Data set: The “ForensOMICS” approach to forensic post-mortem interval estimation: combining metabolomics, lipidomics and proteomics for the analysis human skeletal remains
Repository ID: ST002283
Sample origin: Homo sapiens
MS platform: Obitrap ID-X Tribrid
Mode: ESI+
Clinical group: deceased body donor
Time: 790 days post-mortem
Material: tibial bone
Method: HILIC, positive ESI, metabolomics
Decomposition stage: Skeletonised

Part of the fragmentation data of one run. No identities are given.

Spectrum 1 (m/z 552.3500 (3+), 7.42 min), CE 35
# Product m/z	RA
136.075	184
173.455	519
173.464	999
177.111	399
535.457	393
691.126	188
757.445	186
1128.988	177
1446.390	193
1550.283	190

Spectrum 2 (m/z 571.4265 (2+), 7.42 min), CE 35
# Product m/z	RA
133.085	999
147.341	279
147.350	395
147.358	544
147.367	371
173.463	395
177.111	577
346.754	320
563.416	307
617.130	274

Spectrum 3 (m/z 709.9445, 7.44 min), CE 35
# Product m/z	RA
87.044	193
89.060	999
133.086	440
177.112	138
205.834	128
221.138	216
333.380	107
495.263	104
552.334	120
664.461	209

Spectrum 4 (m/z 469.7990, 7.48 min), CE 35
# Product m/z	RA
70.065	986
87.044	999
89.059	994
133.085	735
169.976	717
182.915	774
193.963	702
259.236	712
299.828	718
362.125	813

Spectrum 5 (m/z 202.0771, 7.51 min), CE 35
# Product m/z	RA
61.042	32
79.943	31
86.096	54
99.884	33
101.034	52
143.081	89
157.929	32
202.077	999

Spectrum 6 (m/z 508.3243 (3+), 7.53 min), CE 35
# Product m/z	RA
133.085	443
173.457	999
173.467	351
177.112	175
221.137	161
234.470	146
395.627	171
491.431	418
555.043	159
1022.270	151

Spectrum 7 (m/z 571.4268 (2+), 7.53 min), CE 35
# Product m/z	RA
133.085	663
133.587	141
168.994	139
173.457	999
173.466	443
177.111	558
223.221	171
382.410	196
546.294	216
1005.323	227

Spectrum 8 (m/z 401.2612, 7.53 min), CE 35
# Product m/z	RA
89.059	999
90.072	349
132.909	418
133.006	322
133.085	516

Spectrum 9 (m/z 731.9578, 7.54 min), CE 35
# Product m/z	RA
87.044	242
89.060	999
107.994	163
133.086	722
177.113	332
191.826	161
221.138	189
238.155	190
352.026	182
486.827	165

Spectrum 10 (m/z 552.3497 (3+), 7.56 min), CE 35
# Product m/z	RA
147.351	539
147.359	766
147.367	539
173.463	724
177.111	552
424.582	423
535.454	999
898.687	497
1151.249	456
1607.583	538

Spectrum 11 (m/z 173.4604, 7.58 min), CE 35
# Product m/z	RA
69.033	634
86.060	999
90.094	282
97.028	298
108.861	251
113.070	860
114.054	928
120.963	311
128.081	538

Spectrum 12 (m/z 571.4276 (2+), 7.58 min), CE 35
# Product m/z	RA
133.085	521
173.455	533
173.465	999
177.111	290
182.007	165
231.828	164
254.753	151
512.277	189
678.757	179
870.277	179

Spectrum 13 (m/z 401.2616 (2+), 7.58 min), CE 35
# Product m/z	RA
89.059	846
133.085	429
153.057	378
172.684	415
173.456	735
173.464	999
193.077	378
234.012	441
246.995	553
736.625	517

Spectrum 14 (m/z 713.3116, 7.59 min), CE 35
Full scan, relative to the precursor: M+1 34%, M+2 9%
# Product m/z	RA
89.060	322
133.086	223
136.076	999
137.079	495
140.887	174
381.129	177
385.053	157
431.221	179
534.246	241
593.230	195

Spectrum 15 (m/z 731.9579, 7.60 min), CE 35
# Product m/z	RA
87.044	279
89.060	999
133.086	535
177.112	253
221.139	172
273.815	167
303.860	167
342.937	155
626.918	181
715.185	160

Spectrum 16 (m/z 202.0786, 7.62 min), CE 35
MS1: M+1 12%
# Product m/z	RA
63.049	33
81.896	31
202.077	999

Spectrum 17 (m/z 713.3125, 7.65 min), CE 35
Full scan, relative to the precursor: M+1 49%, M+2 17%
# Product m/z	RA
86.018	96
89.060	139
136.076	999
223.108	142
402.167	167
429.215	105
447.224	172
457.209	132
475.222	157
532.243	285

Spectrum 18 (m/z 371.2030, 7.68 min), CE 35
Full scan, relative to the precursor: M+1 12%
# Product m/z	RA
89.059	999
169.984	531
178.828	519
236.838	625
268.263	773

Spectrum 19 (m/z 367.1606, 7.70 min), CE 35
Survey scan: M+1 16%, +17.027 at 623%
# Product m/z	RA
70.065	999
179.200	92
199.070	120
208.099	111
258.154	95
272.279	88
296.122	212
308.784	92
322.873	102
348.184	105

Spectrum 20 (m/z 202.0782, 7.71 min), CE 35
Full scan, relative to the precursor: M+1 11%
# Product m/z	RA
69.055	31
83.907	30
122.988	27
125.096	37
193.947	34
202.077	999

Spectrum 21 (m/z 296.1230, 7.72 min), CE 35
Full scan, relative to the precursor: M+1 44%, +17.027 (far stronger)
# Product m/z	RA
70.065	999
160.926	133
177.116	125
195.788	132
276.240	141
279.740	150
291.329	138

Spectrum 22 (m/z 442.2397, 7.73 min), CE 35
# Product m/z	RA
79.982	146
115.075	184
117.090	999
175.132	384
442.239	183

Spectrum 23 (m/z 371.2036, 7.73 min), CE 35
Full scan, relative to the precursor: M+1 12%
# Product m/z	RA
70.065	516
172.107	88
269.160	128
332.718	71
371.203	999

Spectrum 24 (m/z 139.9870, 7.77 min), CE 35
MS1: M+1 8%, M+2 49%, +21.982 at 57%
# Product m/z	RA
57.934	999
58.065	334
66.052	173
74.937	225
82.942	182
116.971	793

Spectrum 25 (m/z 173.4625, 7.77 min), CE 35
# Product m/z	RA
60.055	999
86.059	917
109.880	307
109.999	275
113.070	702
114.054	688
116.091	279
136.986	274
154.826	271
161.178	279

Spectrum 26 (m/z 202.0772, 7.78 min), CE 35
# Product m/z	RA
55.951	30
57.014	30
58.960	33
62.949	34
102.091	37
156.839	32
168.839	34
202.077	999

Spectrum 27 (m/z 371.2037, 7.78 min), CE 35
# Product m/z	RA
70.065	908
111.871	315
133.085	349
169.067	352
232.064	304
271.075	300
335.713	276
348.053	286
368.890	292
371.204	999

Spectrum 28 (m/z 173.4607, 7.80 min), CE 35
# Product m/z	RA
60.055	458
77.892	438
86.060	999
113.070	815
114.055	508
119.923	410

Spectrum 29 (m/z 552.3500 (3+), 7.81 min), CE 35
# Product m/z	RA
173.457	999
173.466	599
177.112	203
221.138	200
313.323	142
337.036	154
535.454	319
616.921	143
1171.792	155
1295.668	150

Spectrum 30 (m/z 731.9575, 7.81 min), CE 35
# Product m/z	RA
89.060	999
95.927	165
101.892	150
133.086	597
357.671	170
398.108	145
441.146	147
459.533	157

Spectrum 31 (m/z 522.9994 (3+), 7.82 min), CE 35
# Product m/z	RA
133.085	999
147.352	713
147.361	762
147.370	521
147.378	433
173.458	685
173.465	543
406.223	450
698.467	426
1341.171	427

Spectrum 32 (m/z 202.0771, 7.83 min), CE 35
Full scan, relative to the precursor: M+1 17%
# Product m/z	RA
102.091	53
115.109	30
146.165	27
202.077	999

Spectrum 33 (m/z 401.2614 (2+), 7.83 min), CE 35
# Product m/z	RA
89.059	813
147.327	462
147.346	567
147.355	691
147.366	557
147.374	538
173.459	999
296.421	411
323.313	467
417.289	454

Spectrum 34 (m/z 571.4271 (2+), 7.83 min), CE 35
# Product m/z	RA
133.085	386
173.460	999
203.670	109
256.795	106
303.491	102
408.981	118
1017.897	158
1037.101	129
1074.161	114
1097.276	113

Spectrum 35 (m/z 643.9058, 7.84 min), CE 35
# Product m/z	RA
89.059	999
133.085	684
460.439	255
476.538	232

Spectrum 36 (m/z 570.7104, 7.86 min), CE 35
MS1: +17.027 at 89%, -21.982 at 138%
# Product m/z	RA
87.044	382
89.059	734
133.085	403
224.898	328
251.901	277
315.688	268
371.227	380
432.144	263
496.538	324
496.711	999

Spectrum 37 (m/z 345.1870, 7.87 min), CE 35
# Product m/z	RA
70.065	422
71.026	218
113.063	240
130.086	293
158.030	281
170.872	295
172.107	821
212.072	284
345.188	999

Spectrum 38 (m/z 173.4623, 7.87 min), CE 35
# Product m/z	RA
56.242	320
62.982	390
78.729	389
81.346	509
88.504	326
107.565	327
109.103	364
130.041	335
173.465	999

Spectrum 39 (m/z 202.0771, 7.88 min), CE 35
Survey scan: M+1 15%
# Product m/z	RA
152.951	33
155.984	35
180.825	35
194.114	34
202.077	999

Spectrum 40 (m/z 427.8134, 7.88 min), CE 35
# Product m/z	RA
70.065	743
84.015	246
88.031	223
113.014	233
185.128	999
383.192	427

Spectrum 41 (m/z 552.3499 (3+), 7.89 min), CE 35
# Product m/z	RA
147.341	632
147.350	674
147.359	854
147.368	562
147.376	534
173.459	730
177.111	999
535.457	757
1042.396	450
1474.597	491

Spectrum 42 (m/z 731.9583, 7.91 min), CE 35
# Product m/z	RA
89.060	644
133.081	373
133.086	999
177.112	383
227.850	315
307.095	340
393.845	352
497.391	348
599.397	343
647.568	360

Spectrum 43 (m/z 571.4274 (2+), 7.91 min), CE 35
# Product m/z	RA
133.085	999
147.342	466
147.350	484
147.359	636
147.369	384
173.459	773
177.112	440
199.124	368
444.741	398
729.075	345

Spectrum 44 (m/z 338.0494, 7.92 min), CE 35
# Product m/z	RA
190.949	999
206.828	892
245.144	801
254.236	933
261.116	867
333.283	945

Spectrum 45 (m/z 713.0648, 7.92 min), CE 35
# Product m/z	RA
133.086	94
177.044	745
179.041	999
181.038	170
283.051	298
285.048	797
287.045	393
336.054	190
338.052	356
340.048	340

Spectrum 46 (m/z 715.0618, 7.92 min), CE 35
# Product m/z	RA
177.044	198
179.041	361
181.037	148
283.050	186
285.048	999
287.045	951
289.040	183
338.049	203
340.049	257
342.044	144

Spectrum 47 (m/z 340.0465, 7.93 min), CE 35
# Product m/z	RA
95.916	852
168.856	830
187.908	999
197.883	794

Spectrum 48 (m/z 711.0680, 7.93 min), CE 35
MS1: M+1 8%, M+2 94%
# Product m/z	RA
89.060	205
133.086	150
177.044	458
179.041	354
283.051	706
285.048	999
287.045	303
336.054	146
338.052	374
340.048	146

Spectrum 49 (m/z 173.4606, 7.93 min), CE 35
# Product m/z	RA
90.903	999
98.959	409
102.015	404
118.931	425
131.929	577

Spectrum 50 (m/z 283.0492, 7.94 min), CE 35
# Product m/z	RA
57.909	315
89.059	999
90.009	321
124.011	371
133.085	568
156.082	381
207.107	331
256.320	348

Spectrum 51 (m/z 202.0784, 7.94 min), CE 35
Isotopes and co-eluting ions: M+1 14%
# Product m/z	RA
102.091	60
107.040	32
139.843	32
202.077	999

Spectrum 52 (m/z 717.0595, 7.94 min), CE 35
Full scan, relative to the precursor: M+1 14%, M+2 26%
# Product m/z	RA
177.044	463
179.041	999
181.038	723
285.047	438
287.045	575
289.041	302
340.047	314
342.045	274
533.314	142
631.654	154

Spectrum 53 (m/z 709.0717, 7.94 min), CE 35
# Product m/z	RA
89.060	191
177.044	430
202.067	97
283.051	999
285.048	544
297.973	93
336.054	368
338.051	245
447.255	98
469.240	94

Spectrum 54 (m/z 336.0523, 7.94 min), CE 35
# Product m/z	RA
112.968	816
136.920	740
258.084	741
307.005	999

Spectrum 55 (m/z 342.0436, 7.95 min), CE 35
# Product m/z	RA
61.083	751
85.946	851
169.187	797
181.235	795
311.788	987
320.286	999
330.717	838

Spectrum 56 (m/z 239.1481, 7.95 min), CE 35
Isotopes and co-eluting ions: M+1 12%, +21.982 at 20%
# Product m/z	RA
70.065	597
70.942	456
71.979	623
73.028	444
86.060	999
100.138	605
155.042	469
167.015	524
195.122	422
216.790	400

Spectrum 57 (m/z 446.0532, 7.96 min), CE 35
# Product m/z	RA
68.090	999
72.961	825
93.060	676
280.799	748

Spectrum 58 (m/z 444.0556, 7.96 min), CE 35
# Product m/z	RA
96.897	915
103.991	999
118.114	823
267.906	979
398.131	939
409.017	994

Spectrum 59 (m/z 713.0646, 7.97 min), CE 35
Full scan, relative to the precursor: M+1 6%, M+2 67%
# Product m/z	RA
177.044	402
179.041	485
181.037	107
232.044	114
268.053	103
283.051	468
285.048	999
287.046	612
338.052	281
340.049	282

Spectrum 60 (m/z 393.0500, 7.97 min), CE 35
# Product m/z	RA
140.824	999
350.150	933
375.735	838

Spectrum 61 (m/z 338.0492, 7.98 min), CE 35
# Product m/z	RA
101.059	984
114.064	962
124.114	966
218.162	925
244.236	952
315.141	999

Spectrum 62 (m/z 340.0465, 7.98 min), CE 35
# Product m/z	RA
63.624	433
64.900	392
70.315	369
89.122	398
89.485	405
109.728	347
126.399	367
173.457	999
209.337	374
333.589	365

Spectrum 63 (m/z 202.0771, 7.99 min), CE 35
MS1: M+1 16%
# Product m/z	RA
102.091	35
194.094	40
202.077	999

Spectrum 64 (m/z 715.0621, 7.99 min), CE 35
# Product m/z	RA
85.984	911
125.961	864
183.167	895
263.991	911
285.048	999
286.181	890
287.045	969
675.805	892

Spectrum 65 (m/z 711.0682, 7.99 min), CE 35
# Product m/z	RA
89.060	999
117.091	213
118.933	217
128.079	229
133.086	529
137.819	221
177.113	281
219.251	215
294.039	242
471.465	219

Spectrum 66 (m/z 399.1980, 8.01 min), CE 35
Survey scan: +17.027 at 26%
# Product m/z	RA
70.065	999
96.111	428
122.130	410
226.118	578
362.090	506

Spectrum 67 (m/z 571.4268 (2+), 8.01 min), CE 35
# Product m/z	RA
133.085	850
173.460	999
176.510	495
177.112	528
221.138	544
246.217	475
286.646	468
542.160	597
645.274	471
708.955	496

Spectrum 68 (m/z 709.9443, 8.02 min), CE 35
# Product m/z	RA
89.060	999
90.082	202
122.038	218
133.086	521
156.064	209
221.140	198
240.010	223
330.973	204
496.271	350
664.458	628

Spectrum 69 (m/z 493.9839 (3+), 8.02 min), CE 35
# Product m/z	RA
133.085	219
148.394	119
173.454	186
173.463	999
226.701	127
284.725	122
296.264	141
504.560	132
922.420	157
1018.298	132

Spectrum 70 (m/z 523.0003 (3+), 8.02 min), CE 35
# Product m/z	RA
133.085	999
147.344	622
147.352	500
147.360	732
147.369	755
173.459	835
369.334	498
830.798	490
1139.490	477
1303.163	495

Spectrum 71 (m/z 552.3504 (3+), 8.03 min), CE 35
# Product m/z	RA
147.337	598
147.346	685
147.357	705
147.364	838
147.374	693
173.462	999
483.051	586
535.455	660
978.920	587
1588.335	659

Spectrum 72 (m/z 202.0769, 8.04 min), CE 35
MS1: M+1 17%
# Product m/z	RA
71.993	36
104.022	27
165.834	29
202.077	999

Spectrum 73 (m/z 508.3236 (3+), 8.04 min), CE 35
# Product m/z	RA
133.085	550
147.358	999
147.367	772
147.375	548
173.458	575
221.911	434
491.429	776
588.284	466
630.572	428
1388.352	528

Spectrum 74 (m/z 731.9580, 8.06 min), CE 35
# Product m/z	RA
89.060	999
99.061	240
101.964	234
133.086	686
197.939	234
234.802	235
241.840	261
301.043	247
462.992	252
544.374	231

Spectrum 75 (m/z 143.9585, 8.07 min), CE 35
# Product m/z	RA
84.080	706
98.096	480
116.971	999
132.054	492

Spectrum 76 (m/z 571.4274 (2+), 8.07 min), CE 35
# Product m/z	RA
147.346	543
147.357	892
147.365	653
147.374	450
173.461	999
240.748	450
311.133	540
453.210	494
848.345	425
960.811	452

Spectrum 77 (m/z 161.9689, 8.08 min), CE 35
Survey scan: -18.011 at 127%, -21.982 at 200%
# Product m/z	RA
50.381	999
56.945	821
60.954	908
72.146	830
80.344	874
90.778	933
95.001	902
96.247	749
99.829	965
129.721	998

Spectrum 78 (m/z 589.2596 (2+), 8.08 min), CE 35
# Product m/z	RA
173.456	661
173.465	595
244.128	370
279.489	291
290.957	287
296.123	999
359.965	359
367.161	498
424.182	571
443.500	324

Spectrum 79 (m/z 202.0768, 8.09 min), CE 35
# Product m/z	RA
58.339	32
60.156	29
71.126	27
74.334	30
82.169	37
109.996	35
145.914	28
173.456	59
173.464	60
202.077	999

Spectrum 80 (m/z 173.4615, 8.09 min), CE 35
# Product m/z	RA
54.140	347
118.902	340
147.332	406
147.341	427
147.350	530
147.360	999
147.370	588
169.044	399
173.458	552
173.465	460

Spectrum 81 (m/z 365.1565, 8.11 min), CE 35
# Product m/z	RA
117.156	114
183.956	149
216.202	143
243.841	138
294.918	135
307.927	133
320.211	135
365.157	999

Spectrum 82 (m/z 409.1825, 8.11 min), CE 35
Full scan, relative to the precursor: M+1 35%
# Product m/z	RA
84.001	85
108.013	74
292.060	71
350.027	67
409.182	999

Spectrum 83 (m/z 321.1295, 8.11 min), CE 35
# Product m/z	RA
65.062	240
158.075	285
219.809	257
321.129	999

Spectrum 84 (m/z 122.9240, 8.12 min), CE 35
# Product m/z	RA
56.110	438
56.715	468
72.022	451
81.044	999
83.215	423

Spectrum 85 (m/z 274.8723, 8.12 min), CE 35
# Product m/z	RA
56.918	112
106.945	116
110.027	133
112.102	112
116.118	119
122.924	999
222.902	121
240.129	111
240.885	121
272.264	111

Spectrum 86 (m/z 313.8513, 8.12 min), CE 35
# Product m/z	RA
68.224	587
147.346	761
147.354	999
147.364	898
147.374	746
147.383	723
173.457	815
173.464	763
200.175	604
240.517	599

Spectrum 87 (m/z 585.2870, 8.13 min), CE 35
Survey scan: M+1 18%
# Product m/z	RA
89.059	60
192.899	62
206.247	61
230.235	65
285.117	74
297.364	57
314.981	61
535.516	63
585.286	999

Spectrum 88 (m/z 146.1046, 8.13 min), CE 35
# Product m/z	RA
60.055	111
61.059	39
86.060	482
87.063	999
112.058	26
129.079	28
129.085	103
146.105	22

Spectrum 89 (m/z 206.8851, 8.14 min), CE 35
# Product m/z	RA
54.876	223
67.153	235
92.171	244
97.760	244
100.021	236
122.924	769
173.463	999

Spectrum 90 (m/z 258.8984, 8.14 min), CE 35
# Product m/z	RA
59.060	667
59.081	678
122.924	999
133.979	702
145.001	643

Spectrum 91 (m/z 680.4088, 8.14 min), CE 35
# Product m/z	RA
89.059	132
122.924	94
254.954	87
383.141	107
439.202	140
461.166	84
495.261	170
607.389	180
663.450	169
680.408	999

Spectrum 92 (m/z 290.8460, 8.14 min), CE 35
# Product m/z	RA
76.065	110
79.950	94
104.912	122
113.128	105
122.924	999
223.009	99
250.295	112

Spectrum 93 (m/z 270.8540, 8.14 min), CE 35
# Product m/z	RA
69.987	232
70.065	480
81.365	224
94.286	233
125.592	240
129.612	216
129.679	239
134.269	272
169.133	291
173.460	999

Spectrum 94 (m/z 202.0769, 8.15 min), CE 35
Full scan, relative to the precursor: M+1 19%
# Product m/z	RA
57.999	36
86.096	49
102.091	48
119.158	33
143.181	32
202.077	999

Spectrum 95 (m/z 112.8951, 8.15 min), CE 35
# Product m/z	RA
69.977	246
70.065	514
96.080	999
112.895	348

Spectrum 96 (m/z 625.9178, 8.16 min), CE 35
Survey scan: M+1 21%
# Product m/z	RA
89.059	999
133.086	619
164.877	295
167.195	322
303.696	321
360.038	323

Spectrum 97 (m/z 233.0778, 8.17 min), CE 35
# Product m/z	RA
65.797	698
66.538	569
66.620	626
116.757	791
124.041	555
145.504	578
151.453	620
173.457	996
173.464	999
219.462	575

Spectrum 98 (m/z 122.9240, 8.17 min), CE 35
# Product m/z	RA
50.379	820
50.380	955
51.406	999
53.267	831
66.136	798
99.922	768
106.630	719
111.320	676
117.769	821
117.962	735

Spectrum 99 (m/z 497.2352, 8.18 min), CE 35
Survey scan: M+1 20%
# Product m/z	RA
86.054	56
101.136	53
158.850	54
196.145	73
231.827	49
497.235	999

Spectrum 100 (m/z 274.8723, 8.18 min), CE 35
# Product m/z	RA
67.076	273
72.080	370
112.985	262
122.924	999
132.999	266
239.042	292
249.085	328
